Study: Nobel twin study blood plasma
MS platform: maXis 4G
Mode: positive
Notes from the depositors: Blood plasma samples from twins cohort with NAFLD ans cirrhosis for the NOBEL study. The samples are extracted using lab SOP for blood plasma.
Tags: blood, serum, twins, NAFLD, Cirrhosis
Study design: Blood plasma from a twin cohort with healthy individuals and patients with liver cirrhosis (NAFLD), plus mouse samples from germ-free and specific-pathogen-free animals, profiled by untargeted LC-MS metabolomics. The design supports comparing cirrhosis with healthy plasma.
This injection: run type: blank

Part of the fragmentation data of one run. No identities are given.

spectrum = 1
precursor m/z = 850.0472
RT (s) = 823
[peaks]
850.046 19
847.412 5
808.995 13
808.006 100
807.443 4
675.979 4
411.938 5
371.955 4
371.099 7
359.949 4
355.074 7
328.969 4
321.927 4
319.934 7
309.238 4
299.926 6
295.140 4
293.977 5
263.124 4
244.925 4
237.110 4
227.928 5
225.930 5
212.918 5
211.030 4
184.075 50
112.051 4
109.068 4

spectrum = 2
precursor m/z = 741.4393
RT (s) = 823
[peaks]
741.441 48
603.537 2
504.102 3
359.030 3
308.303 2
299.060 3
239.093 3
185.079 6
184.073 100
125.000 9
86.098 3

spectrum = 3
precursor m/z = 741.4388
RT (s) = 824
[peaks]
741.442 72
739.394 3
535.266 3
491.230 2
433.305 2
429.082 2
315.177 2
308.297 3
306.279 2
300.059 2
299.062 6
284.191 2
225.045 2
207.032 2
185.077 9
184.073 100
184.043 3
125.000 6
104.108 3

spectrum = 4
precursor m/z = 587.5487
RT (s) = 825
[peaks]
587.551 100
585.287 2
584.284 1
411.206 1
405.401 1
396.369 1
343.020 1
336.257 1
310.304 2
302.120 1
299.062 1
237.107 2
206.121 1
193.086 1
191.069 1
190.908 1
185.047 1
181.082 1
165.094 1
137.055 1
135.117 1
132.989 2
125.056 1
123.038 1
113.130 1
97.103 1
95.087 2
93.066 1

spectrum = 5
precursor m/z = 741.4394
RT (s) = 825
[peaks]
741.438 50
355.078 3
308.292 3
299.067 3
185.077 7
184.073 100
124.998 7
98.983 2
86.095 2

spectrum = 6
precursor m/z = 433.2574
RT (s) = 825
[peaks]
433.257 100
431.396 7
431.360 16
431.330 6
431.206 5
389.185 6
345.270 5
321.128 5
293.141 6
240.110 8
235.130 5
214.162 5
207.102 5
194.999 8
193.082 13
185.016 5
177.096 10
169.121 6
167.073 7
167.018 5
149.024 8
140.044 5
137.059 7
135.063 6
118.087 7
115.080 5
110.068 5
75.027 5

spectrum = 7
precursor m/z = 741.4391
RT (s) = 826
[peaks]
741.440 51
397.181 2
337.283 2
285.009 2
186.083 3
185.077 3
184.073 100
179.078 2
125.000 4
109.102 2
104.108 3
98.983 2

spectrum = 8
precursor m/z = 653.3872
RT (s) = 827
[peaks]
653.388 100
651.535 1
651.357 2
544.843 1
505.355 1
442.252 1
338.287 1
338.054 1
334.758 2
311.314 1
311.146 1
296.146 1
279.119 1
272.196 1
271.122 1
205.089 1
199.059 1
184.070 1
170.089 1
149.136 1
143.104 1
131.072 1
123.078 2
123.044 3
116.083 1
99.082 1
95.083 1
80.948 1

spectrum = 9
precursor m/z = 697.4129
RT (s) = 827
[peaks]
697.415 100
695.455 2
694.788 2
685.606 2
651.418 3
491.242 4
463.214 5
447.216 3
394.404 3
353.052 3
293.134 3
290.886 3
287.119 2
286.169 3
284.024 3
265.230 3
261.149 2
237.112 3
227.201 3
211.102 3
196.070 2
195.962 3
193.052 3
191.020 3
190.893 4
184.070 3
177.089 2
83.087 2

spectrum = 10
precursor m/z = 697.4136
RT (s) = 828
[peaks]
697.415 100
694.622 8
693.580 2
658.412 3
625.330 3
469.228 2
463.221 3
433.205 2
395.400 2
394.405 4
377.366 2
369.191 2
367.270 2
332.138 2
293.191 2
293.138 2
248.136 2
229.107 2
209.082 2
208.101 2
203.990 2
201.052 2
193.087 2
191.175 2
139.068 2
113.061 2
97.067 2
81.065 2

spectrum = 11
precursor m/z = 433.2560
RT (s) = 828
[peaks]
433.255 100
431.357 13
415.230 5
391.205 6
389.286 8
375.249 5
357.214 6
277.145 5
241.101 7
228.077 8
210.997 5
207.133 5
205.989 4
200.007 5
182.089 6
169.029 6
167.073 17
165.102 6
152.938 7
147.082 7
146.913 9
125.020 6
125.000 6
123.125 6
123.085 7
109.102 6
93.039 6
91.060 5

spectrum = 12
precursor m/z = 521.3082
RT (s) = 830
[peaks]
521.310 100
519.418 2
519.262 3
519.216 2
518.367 3
518.102 2
475.306 3
347.201 2
345.298 3
340.975 3
330.162 3
309.171 3
308.250 2
300.064 3
299.065 11
283.037 4
272.985 2
227.029 3
223.063 5
214.021 3
209.085 3
208.108 2
203.955 3
190.899 4
184.077 4
179.070 3
150.048 4
98.063 3

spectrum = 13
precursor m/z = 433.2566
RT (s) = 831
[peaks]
433.254 100
431.462 7
431.350 11
431.195 5
425.295 9
388.231 5
373.248 6
370.354 5
356.074 6
276.801 7
270.013 7
267.087 5
258.008 13
247.091 7
237.111 5
221.119 5
211.032 5
197.126 9
196.026 8
195.105 6
191.000 7
184.078 20
178.097 7
175.077 5
167.063 5
163.016 5
158.979 8
113.088 5

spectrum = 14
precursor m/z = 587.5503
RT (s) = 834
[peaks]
587.551 100
585.357 6
530.399 6
530.372 6
475.313 14
474.314 16
449.197 6
435.207 5
418.251 12
417.946 5
413.205 6
363.195 8
362.197 7
333.183 6
310.308 18
295.150 6
263.163 7
246.112 6
239.133 7
209.120 5
197.080 6
184.073 6
179.106 7
139.078 8
137.061 7
115.075 6
109.097 6
97.974 5

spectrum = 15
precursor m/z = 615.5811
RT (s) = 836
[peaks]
615.585 100
613.389 8
613.321 9
612.376 7
612.317 7
573.449 9
558.500 8
441.335 6
441.015 9
423.242 7
351.161 8
333.062 9
325.161 7
281.174 7
274.196 9
250.908 8
228.161 9
227.927 12
223.134 7
197.078 10
185.079 7
185.034 7
181.085 15
180.875 7
149.137 8
145.954 9
137.054 14
117.092 6

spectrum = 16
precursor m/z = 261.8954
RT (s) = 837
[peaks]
261.898 100
260.204 33
251.915 27
245.100 20
243.903 23
243.864 15
241.008 22
238.009 16
235.900 25
233.909 27
227.910 17
219.986 26
219.093 17
207.100 15
203.140 17
203.068 19
197.057 15
192.873 16
174.861 18
160.060 21
152.153 22
147.836 16
123.079 19
116.972 17
115.962 20
107.069 21
99.964 16
80.948 19

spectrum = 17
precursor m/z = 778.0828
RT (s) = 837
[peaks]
774.592 6
736.033 3
693.993 12
561.972 3
184.074 100
146.983 2
125.000 14
86.097 2

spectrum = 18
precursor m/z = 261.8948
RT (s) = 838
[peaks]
260.203 73
256.889 100
252.916 44
251.914 91
244.886 44
235.902 39
233.909 31
230.888 61
230.864 37
222.125 47
219.209 17
215.891 39
210.882 49
203.079 41
194.009 63
174.057 40
167.082 40
160.083 70
155.104 37
131.042 80
126.968 37
115.066 37
111.079 61

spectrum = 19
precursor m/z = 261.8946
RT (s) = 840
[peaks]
261.897 100
260.250 41
260.204 87
260.109 27
250.915 31
245.883 50
243.888 39
243.209 37
239.872 43
233.903 81
220.865 37
219.134 36
216.106 59
211.881 39
205.088 37
204.874 40
194.010 44
192.126 47
116.974 37
116.949 23
113.059 53
98.960 64
90.057 60
80.949 34

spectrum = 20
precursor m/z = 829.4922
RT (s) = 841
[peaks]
829.488 32
827.716 2
825.620 3
825.553 3
649.520 3
361.279 2
254.202 2
185.083 6
184.075 100
166.062 3
146.983 4
125.000 14

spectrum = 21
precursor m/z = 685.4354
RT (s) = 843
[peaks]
685.432 100
645.585 11
637.475 10
605.483 7
597.953 8
491.319 8
370.361 10
369.350 27
369.301 7
348.801 10
340.087 7
311.141 9
310.306 9
283.046 7
245.240 8
238.083 7
207.095 8
197.078 10
189.160 10
188.156 7
187.146 9
184.076 22
178.007 8
171.093 7
161.079 10
152.044 8
133.100 11
120.099 7

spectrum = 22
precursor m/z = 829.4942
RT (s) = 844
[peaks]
829.495 29
827.696 2
827.507 2
826.628 3
768.539 3
649.526 2
365.976 2
209.068 2
185.075 5
184.073 100
146.981 4
138.058 2
124.999 11
86.096 3
86.060 3

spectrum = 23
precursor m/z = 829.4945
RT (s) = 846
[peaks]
829.488 27
826.608 2
826.515 2
755.621 2
627.522 3
419.188 2
280.073 3
266.168 2
225.106 2
221.118 2
185.078 4
184.074 100
167.069 2
146.978 4
124.999 6
86.095 4

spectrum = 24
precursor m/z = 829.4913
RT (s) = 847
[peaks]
829.496 19
827.657 3
826.487 2
773.524 2
757.311 2
743.481 2
651.534 4
463.217 3
356.067 2
329.158 2
227.912 2
225.126 2
185.080 3
184.073 100
183.102 2
124.999 14
122.066 2
115.055 2
101.097 2
86.100 3

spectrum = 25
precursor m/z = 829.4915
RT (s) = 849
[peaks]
829.489 21
827.694 4
825.634 2
649.527 3
627.540 2
561.338 3
548.551 2
433.263 2
310.894 2
287.263 3
262.142 2
185.073 4
184.073 100
181.082 3
128.108 2
125.000 3

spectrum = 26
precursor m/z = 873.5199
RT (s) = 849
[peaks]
873.512 100
859.515 12
776.464 10
623.501 14
604.545 10
590.536 10
556.359 9
554.746 9
506.363 10
502.328 12
404.825 12
293.977 17
288.015 9
268.008 9
267.127 10
263.115 9
202.897 13
193.119 9
184.075 30
181.083 10
179.002 13
163.015 18
162.911 13
140.068 9
115.048 11
113.060 11
108.897 9
104.106 11

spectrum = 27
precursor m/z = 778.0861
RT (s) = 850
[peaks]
775.601 2
774.592 5
736.032 6
695.021 3
694.980 2
693.988 22
613.313 2
597.485 3
575.501 2
185.076 3
184.073 100
166.065 2
146.982 7
124.999 16
86.096 3

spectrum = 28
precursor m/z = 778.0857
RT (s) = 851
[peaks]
778.097 3
775.605 3
774.593 5
736.046 7
721.460 3
695.000 3
694.001 21
561.966 2
387.295 2
337.941 2
243.943 4
233.981 3
215.968 3
186.078 4
185.081 4
184.131 2
184.073 100
164.993 3
146.981 4
125.001 15
104.106 3

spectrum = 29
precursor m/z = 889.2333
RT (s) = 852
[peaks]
627.526 18
431.088 49
430.084 36
429.093 97
418.036 19
374.068 17
361.018 25
360.026 26
359.029 41
356.071 64
355.068 100
305.982 40
300.070 18
299.062 43
295.100 28
285.006 24
281.052 47
267.010 21
266.016 21
265.016 17
239.096 68
226.049 19
225.043 95
221.086 21
167.058 21
149.044 37
146.984 25
86.097 25

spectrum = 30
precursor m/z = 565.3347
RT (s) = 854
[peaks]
565.333 100
563.369 2
563.335 3
544.919 2
531.325 2
504.415 2
387.159 2
327.337 2
310.308 13
309.323 4
299.303 4
285.038 2
282.278 17
273.127 2
269.241 2
253.102 2
251.125 2
249.007 2
243.090 2
237.069 2
227.091 3
195.103 2
178.905 3
177.180 2
170.056 2
111.043 2
101.073 2
93.063 2

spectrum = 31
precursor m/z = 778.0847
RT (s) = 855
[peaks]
775.613 5
774.595 5
737.035 2
736.031 9
694.994 5
693.988 27
598.500 3
576.509 2
449.966 2
387.300 2
186.080 3
185.074 6
184.073 100
146.981 4
125.000 5
123.041 3
86.097 6

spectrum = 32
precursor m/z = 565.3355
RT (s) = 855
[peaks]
565.335 100
397.223 2
396.287 2
353.124 2
327.339 4
311.310 4
310.309 16
310.262 3
309.329 4
302.172 2
299.306 6
295.147 2
293.171 2
283.279 5
282.276 14
277.135 2
267.123 2
245.995 3
243.121 2
237.109 2
209.112 2
178.061 2
170.091 2
167.086 2
157.092 2
125.024 2
123.082 2
80.946 2

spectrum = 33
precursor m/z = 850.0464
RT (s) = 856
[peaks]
850.047 12
830.331 5
809.019 16
807.999 100
793.207 5
731.498 5
675.988 9
655.968 6
649.540 5
607.513 5
545.287 5
544.958 5
543.996 5
542.859 5
449.963 7
431.942 5
387.328 5
319.935 5
245.936 9
243.161 6
234.833 5
227.919 10
196.141 6
185.075 9
184.074 28
178.932 6
146.985 4
117.093 4

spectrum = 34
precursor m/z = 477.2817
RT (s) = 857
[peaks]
477.283 100
419.245 4
419.184 4
414.929 3
408.877 3
407.181 4
365.183 3
351.237 3
319.121 3
307.113 5
292.942 3
253.106 3
251.131 3
221.111 3
195.107 4
192.065 3
184.076 5
181.081 3
179.185 4
175.104 3
173.017 3
166.060 3
153.089 3
142.903 2
118.086 3
101.071 4
97.064 4
93.069 4

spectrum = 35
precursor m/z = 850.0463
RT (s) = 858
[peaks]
850.049 13
832.473 5
809.010 20
808.006 100
794.566 4
790.577 4
694.004 4
675.978 12
666.435 4
471.961 7
373.006 4
327.188 5
297.930 6
246.918 4
245.937 5
245.892 4
227.926 6
216.951 4
195.061 4
188.983 4
184.074 13
166.958 4
147.953 4
139.986 4
123.043 4
111.976 5
105.069 3
86.095 7

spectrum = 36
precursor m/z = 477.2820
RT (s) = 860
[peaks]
477.281 100
475.427 4
475.322 4
432.272 3
405.121 3
394.145 4
384.091 4
325.836 3
321.019 4
308.991 7
293.135 4
289.100 3
261.145 4
254.095 3
253.109 5
245.030 4
207.101 3
195.124 3
173.115 4
140.873 3
133.999 4
132.988 4
125.082 3
124.086 4
123.044 4
111.120 4
95.047 6
80.950 9

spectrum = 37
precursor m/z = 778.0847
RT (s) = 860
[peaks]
778.086 2
774.583 3
737.045 3
736.051 3
693.987 16
597.486 2
561.969 2
429.952 2
409.941 2
185.074 5
184.074 100
146.983 3
125.001 11
86.097 4

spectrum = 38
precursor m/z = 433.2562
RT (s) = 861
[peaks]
433.256 100
431.408 9
431.354 35
431.245 11
366.807 6
363.186 15
335.104 8
264.838 5
259.168 6
225.099 6
202.002 7
187.010 6
184.074 7
181.091 8
179.111 6
167.074 13
165.092 7
155.033 6
152.081 6
151.110 8
143.009 6
137.057 9
137.002 6
135.018 6
125.140 7
118.082 6
82.945 6
80.946 6

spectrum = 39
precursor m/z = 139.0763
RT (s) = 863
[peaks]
139.076 100
127.086 3
116.976 5
97.063 6
95.085 5
82.944 5
80.949 11
79.020 5

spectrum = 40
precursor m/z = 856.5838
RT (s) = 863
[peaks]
856.575 100
853.684 16
852.529 19
810.023 21
802.880 14
799.529 15
797.534 15
791.596 14
748.535 12
674.515 22
673.587 12
673.515 34
652.374 13
651.534 27
596.111 15
485.901 13
325.197 13
305.986 14
301.062 12
263.091 13
237.076 13
219.103 13
190.901 13
184.074 26
146.982 66
124.998 34
123.043 35
86.095 12

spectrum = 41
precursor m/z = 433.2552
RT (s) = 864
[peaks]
433.254 100
431.351 11
431.296 9
430.306 5
428.309 8
393.803 6
372.968 5
363.182 4
336.877 4
333.256 7
325.203 5
280.792 6
261.896 6
255.112 5
235.171 5
191.039 5
185.038 4
184.072 5
182.020 4
163.984 4
154.996 5
153.023 6
149.059 6
148.067 6
132.071 5
98.983 6
86.098 4
80.948 8

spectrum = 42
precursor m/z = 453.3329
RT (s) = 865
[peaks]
453.335 100
451.275 8
451.203 19
436.462 9
405.187 13
401.260 23
395.171 11
393.016 10
363.254 14
357.185 8
319.787 13
317.151 10
312.101 10
311.116 11
283.165 12
283.125 9
282.282 8
282.178 13
280.158 9
277.221 9
264.950 9
263.129 8
261.896 10
227.035 10
191.144 8
187.037 71
117.966 14
113.133 11

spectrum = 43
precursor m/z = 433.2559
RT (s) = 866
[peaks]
433.256 100
431.359 16
431.280 4
431.186 7
430.243 5
353.306 5
326.933 5
318.177 5
303.208 7
298.343 5
291.183 5
275.122 5
236.041 6
217.039 7
203.109 7
202.135 4
195.026 5
189.010 7
185.097 7
184.078 4
171.145 6
167.067 12
165.095 11
148.077 5
137.059 6
123.081 6
123.043 12
85.061 9

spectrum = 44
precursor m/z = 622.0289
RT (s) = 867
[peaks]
622.031 100
619.401 5
602.581 2
558.027 2
541.005 4
540.007 13
477.995 5
475.998 4
455.985 4
413.973 2
393.971 3
391.982 2
373.965 3
332.933 2
331.954 2
307.953 2
290.922 2
288.934 3
274.933 7
267.944 3
262.257 4
249.900 2
248.918 2
247.930 4
245.936 4
227.924 7
226.917 2
180.979 2

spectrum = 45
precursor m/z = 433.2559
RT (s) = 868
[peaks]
433.258 100
431.266 13
431.188 10
426.823 5
393.222 7
392.928 8
387.990 11
377.207 6
373.188 6
361.203 10
279.184 6
266.008 6
261.795 9
258.006 6
255.018 7
252.130 6
237.109 6
219.210 6
198.998 6
185.984 6
185.064 6
170.959 6
167.068 10
154.025 6
137.054 6
132.991 8
113.062 5
80.948 6

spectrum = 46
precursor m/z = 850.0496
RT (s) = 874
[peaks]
848.539 31
846.629 17
846.521 19
836.622 19
822.656 14
809.005 23
807.987 100
792.575 18
791.568 41
790.581 45
780.544 27
769.508 17
733.514 14
731.513 23
673.511 31
585.519 17
516.183 16
474.149 15
324.218 13
321.198 14
227.018 16
223.058 18
184.074 73
175.992 16
146.982 67
123.039 13
93.067 13
86.096 41

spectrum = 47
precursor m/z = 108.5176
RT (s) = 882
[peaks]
107.014 19
106.014 45
104.073 3
103.942 7
98.012 22
97.009 80
89.089 8
89.003 10
88.004 100
84.945 5
83.996 8
80.941 5
78.999 19

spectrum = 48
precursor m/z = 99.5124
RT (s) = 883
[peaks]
98.007 22
97.010 100
93.003 3
89.002 11
88.005 54
84.995 3
83.998 4
79.997 3
78.999 17

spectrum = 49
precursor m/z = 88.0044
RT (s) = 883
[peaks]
88.005 100
83.997 8
79.995 9
78.999 20

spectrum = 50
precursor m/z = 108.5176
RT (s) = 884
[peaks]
107.012 9
106.015 62
103.948 4
100.012 7
98.116 3
98.012 50
97.010 100
96.009 5
91.971 3
89.003 5
88.073 3
88.034 4
88.004 53
87.005 6
83.996 5
81.936 3
79.997 5
79.001 5
77.940 4
76.949 4

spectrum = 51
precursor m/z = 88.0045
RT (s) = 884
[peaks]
88.005 100
85.496 5
84.548 5
79.000 37
77.499 20
